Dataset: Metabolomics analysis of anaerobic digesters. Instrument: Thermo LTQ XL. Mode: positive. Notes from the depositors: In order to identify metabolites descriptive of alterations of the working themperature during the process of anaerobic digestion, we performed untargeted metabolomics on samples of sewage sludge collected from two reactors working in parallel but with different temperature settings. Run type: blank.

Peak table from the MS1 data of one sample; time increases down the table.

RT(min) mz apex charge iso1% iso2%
21.85 77.004 6.8e3 - - -
21.86 166.114 1.8e4 - - -
21.86 263.178 8.9e3 - - -
21.86 251.185 6.8e3 - - -
21.86 69.044 5.3e3 - - -
21.89 199.180 1.1e4 - - -
21.89 482.404 7.6e3 - - -
21.89 158.986 5.6e3 - - -
21.91 164.116 2.7e4 - - -
21.91 391.223 5.9e3 - - -
21.92 286.107 1.6e4 - - -
21.94 288.117 1.3e4 - - -
21.94 326.068 1.2e4 - - -
21.94 123.090 1.1e4 - - -
21.95 151.096 7.8e3 - - -
21.95 399.999 7.0e3 - - -
21.97 164.128 1.1e4 - - -
21.97 204.141 1.1e4 - - -
21.97 224.128 9.2e3 - - -
21.98 166.106 1.9e5 - - -
21.98 164.113 8.3e4 - - -
21.98 138.938 9.1e3 - - -
21.98 109.076 8.8e3 - - -
21.98 213.934 7.1e3 - - -
22.00 140.001 1.4e5 - - -
22.00 164.140 1.6e4 - - -
22.00 260.044 8.8e3 - - -
22.01 146.094 1.7e4 - - -
22.01 547.402 8.0e3 - - -
22.01 207.159 7.5e3 - - -
22.03 96.921 6.5e3 - - -
22.06 378.321 1.0e4 - - -
22.06 131.081 5.0e3 - - -
22.07 302.305 1.5e4 - - -
22.07 95.060 6.9e3 - - -
22.07 194.608 5.9e3 - - -
22.07 260.221 5.3e3 - - -
22.07 199.188 5.1e3 - - -
22.09 192.141 3.6e4 1 19 -
22.09 194.117 1.1e4 - - -
22.09 77.071 1.0e4 - - -
22.09 80.993 9.0e3 - - -
22.09 204.015 7.3e3 - - -
22.09 438.379 6.3e3 - - -
22.10 262.201 7.0e3 - - -
22.12 204.994 6.5e3 - - -
22.13 170.128 2.6e4 - - -
22.13 79.990 9.5e3 - - -
22.13 419.277 8.1e3 - - -
22.13 243.287 6.0e3 - - -
22.13 195.122 5.8e3 - - -
22.15 88.075 5.0e4 - - -
22.15 81.044 1.2e4 - - -
22.15 326.067 1.1e4 - - -
22.15 241.050 6.4e3 - - -
22.16 56.049 7.2e3 - - -
22.16 321.131 5.8e3 - - -
22.18 109.076 6.5e3 - - -
22.19 164.140 2.0e4 - - -
22.19 164.092 7.2e3 - - -
22.21 98.975 6.8e3 - - -
22.22 164.106 4.6e4 - - -
22.22 328.321 8.3e3 - - -
22.22 207.159 8.1e3 - - -
22.24 524.307 8.6e3 - - -
22.24 163.968 8.3e3 - - -
22.24 95.060 5.4e3 - - -
22.25 101.071 8.7e4 - - -
22.25 326.066 1.3e4 - - -
22.27 166.114 1.6e4 - - -
22.27 164.123 9.5e3 - - -
22.27 69.044 7.2e3 - - -
22.29 263.178 1.3e4 - - -
22.29 95.024 7.4e3 - - -
22.29 147.097 5.3e3 - - -
22.30 114.091 1.4e4 - - -
22.30 609.175 8.9e3 - - -
22.30 104.107 8.3e3 - - -
22.30 243.287 7.0e3 - - -
22.30 130.058 6.6e3 - - -
22.30 204.015 6.6e3 - - -
22.30 138.938 6.4e3 - - -
22.31 400.000 7.6e3 - - -
22.31 611.355 7.0e3 - - -
22.31 391.224 5.2e3 - - -
22.35 192.141 3.6e4 - - -
22.35 164.123 8.2e3 - - -
22.36 60.044 3.7e5 - - -
22.38 166.116 7.3e3 - - -
22.38 164.127 7.1e3 - - -
22.39 111.066 5.8e3 - - -
22.41 158.985 5.4e3 - - -
22.42 146.093 1.6e4 - - -
22.42 180.978 6.2e3 - - -
22.42 193.143 6.0e3 - - -
22.45 153.090 3.5e4 - - -
22.45 178.125 2.9e4 - - -
22.45 286.120 1.5e4 - - -
22.45 268.103 1.4e4 - - -
22.45 267.172 9.3e3 - - -
